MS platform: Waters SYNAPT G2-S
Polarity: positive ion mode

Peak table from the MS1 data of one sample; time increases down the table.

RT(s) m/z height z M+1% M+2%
207 185.079 2.4e2 - - -
208 253.044 4.8e2 - - -
208 837.184 2.9e2 - - -
208 533.335 2.3e2 - - -
209 139.121 5.1e2 - - -
209 194.076 4.1e2 - - -
209 165.112 3.4e2 - - -
209 332.303 3.4e2 - - -
209 787.215 3.2e2 - - -
209 441.166 2.9e2 - - -
209 332.974 2.7e2 - - -
209 286.307 2.7e2 - - -
210 209.150 5.2e2 - - -
210 346.345 2.9e2 - - -
210 187.123 2.3e2 - - -
212 708.114 2.7e2 - - -
212 332.967 2.4e2 - - -
213 183.191 5.5e2 - - -
213 785.217 3.3e2 - - -
213 429.233 2.9e2 - - -
214 198.158 4.4e2 - - -
214 523.593 2.3e2 - - -
214 374.336 2.3e2 - - -
214 346.307 2.2e2 - - -
215 280.092 2.5e2 - - -
215 784.140 2.2e2 - - -
216 612.181 3.8e2 - - -
216 157.132 3.7e2 - - -
216 394.434 3.2e2 - - -
217 299.107 2.8e2 - - -
217 305.152 2.6e2 - - -
218 327.376 3.7e2 - - -
218 407.178 2.8e2 - - -
218 552.631 2.3e2 - - -
218 114.892 2.2e2 - - -
220 516.540 3.1e2 - - -
220 391.207 2.5e2 - - -
221 707.121 5.3e2 - - -
221 724.328 2.3e2 - - -
222 139.913 2.7e2 - - -
222 333.051 2.3e2 - - -
222 361.130 2.3e2 - - -
223 356.064 3.5e2 - - -
223 415.034 3.2e2 - - -
223 440.170 2.8e2 - - -
223 173.077 2.6e2 - - -
223 613.167 2.3e2 - - -
224 352.210 3.6e2 - - -
224 304.057 3.2e2 - - -
224 838.223 2.5e2 - - -
226 217.103 4.9e2 - - -
226 717.536 2.4e2 - - -
228 288.083 5.1e2 - - -
228 394.437 3.7e2 - - -
228 500.475 3.3e2 - - -
228 326.961 3.0e2 - - -
228 408.357 3.0e2 - - -
228 542.561 3.0e2 - - -
228 332.935 2.8e2 - - -
228 286.306 2.6e2 - - -
228 375.209 2.6e2 - - -
228 284.991 2.3e2 - - -
229 335.338 5.5e2 - - -
229 230.137 4.7e2 - - -
229 530.525 4.6e2 - - -
229 278.951 3.3e2 - - -
229 346.342 2.7e2 - - -
230 474.459 3.4e2 - - -
230 783.143 3.3e2 - - -
230 344.978 3.2e2 - - -
231 310.164 3.9e2 - - -
231 242.278 2.7e2 - - -
232 331.057 4.4e2 - - -
232 104.991 4.0e2 - - -
232 707.129 2.9e2 - - -
232 323.193 2.6e2 - - -
233 577.365 2.4e2 - - -
233 665.566 2.2e2 - - -
234 315.086 3.3e2 - - -
234 247.163 3.0e2 - - -
235 158.010 2.5e2 - - -
236 763.203 4.2e2 - - -
236 522.594 3.0e2 - - -
236 665.575 2.9e2 - - -
236 415.034 2.8e2 - - -
236 172.093 2.3e2 - - -
237 338.962 3.2e2 - - -
237 376.926 2.9e2 - - -
237 430.435 2.5e2 - - -
237 188.173 2.4e2 - - -
237 503.328 2.2e2 - - -
238 262.977 6.0e2 - - -
238 489.313 2.3e2 - - -
238 420.965 2.2e2 - - -
239 149.024 4.6e2 - - -
239 360.956 4.2e2 - - -
239 613.169 3.0e2 - - -
239 638.294 2.6e2 - - -
239 294.924 2.5e2 - - -
239 100.111 2.3e2 - - -
239 305.154 2.3e2 - - -
240 136.938 2.4e2 - - -
240 502.489 2.3e2 - - -
241 355.068 4.3e2 - - -
241 611.167 3.6e2 - - -
241 531.523 2.3e2 - - -
242 707.118 5.3e2 - - -
242 376.354 3.0e2 - - -
242 155.972 2.7e2 - - -
242 413.258 2.7e2 - - -
242 308.214 2.5e2 - - -
242 143.116 2.3e2 - - -
242 391.200 2.2e2 - - -
245 159.005 2.4e2 - - -
245 453.203 2.2e2 - - -
247 706.118 5.5e2 - - -
247 360.953 5.4e2 - - -
247 342.014 2.5e2 - - -
249 837.213 3.8e2 - - -
249 782.152 2.5e2 - - -
250 763.213 4.3e2 - - -
250 474.461 3.4e2 - - -
250 407.179 2.8e2 - - -
251 166.105 4.8e2 - - -
251 132.100 2.9e2 - - -
252 118.085 4.7e2 - - -
252 332.350 2.5e2 - - -
252 430.153 2.4e2 - - -
253 184.142 2.6e2 - - -
253 374.336 2.5e2 - - -
254 125.105 5.3e2 - - -
254 418.237 3.6e2 - - -
254 139.049 3.6e2 - - -
254 168.067 2.4e2 - - -
254 338.159 2.3e2 - - -
255 837.231 5.7e2 - - -
255 551.631 3.9e2 - - -
255 266.996 3.1e2 - - -
255 127.074 3.0e2 - - -
255 331.058 2.7e2 - - -
255 162.110 2.4e2 - - -
255 224.125 2.4e2 - - -
256 837.222 6.0e2 - - -
256 315.081 6.0e2 - - -
256 474.458 3.8e2 - - -
256 152.069 3.1e2 - - -
256 280.093 3.1e2 - - -
256 282.089 2.9e2 - - -
256 157.131 2.4e2 - - -
257 164.090 4.2e2 - - -
257 287.087 3.8e2 - - -
257 391.200 3.4e2 - - -
257 221.082 3.0e2 - - -
257 130.158 3.0e2 - - -
257 127.071 3.0e2 - - -
257 282.048 2.5e2 - - -
257 724.333 2.4e2 - - -
257 357.065 2.4e2 - - -
257 745.256 2.4e2 - - -
257 253.224 2.3e2 - - -
258 401.114 3.5e2 - - -
258 189.111 3.3e2 - - -
258 121.038 2.8e2 - - -
258 429.082 2.8e2 - - -
258 637.294 2.3e2 - - -
260 226.104 5.6e2 - - -
260 194.152 5.4e2 - - -
260 294.170 5.2e2 - - -
260 194.076 5.0e2 - - -
260 363.367 4.8e2 - - -
260 415.030 4.8e2 1 44 -
260 341.011 4.8e2 - - -
260 424.197 4.8e2 - - -
260 182.079 4.4e2 - - -
260 346.128 3.9e2 - - -
260 665.565 3.9e2 - - -
260 209.150 3.9e2 - - -
260 154.084 3.9e2 - - -
260 729.281 3.4e2 - - -
260 556.435 3.2e2 - - -
260 304.057 2.9e2 - - -
260 429.087 2.8e2 - - -
260 334.130 2.7e2 - - -
260 295.123 2.7e2 - - -
260 571.592 2.6e2 - - -
260 663.443 2.5e2 - - -
260 446.128 2.3e2 - - -
261 613.380 4.9e2 1 42 -
261 181.168 4.2e2 - - -
261 356.066 3.6e2 - - -
261 394.435 3.4e2 - - -
261 414.164 3.2e2 - - -
261 503.099 3.0e2 - - -
261 614.473 2.5e2 - - -
262 312.358 3.0e2 - - -
262 209.169 2.7e2 - - -
263 725.219 6.0e2 - - -
263 529.509 3.1e2 - - -
263 792.658 2.5e2 - - -
264 613.173 5.5e2 - - -
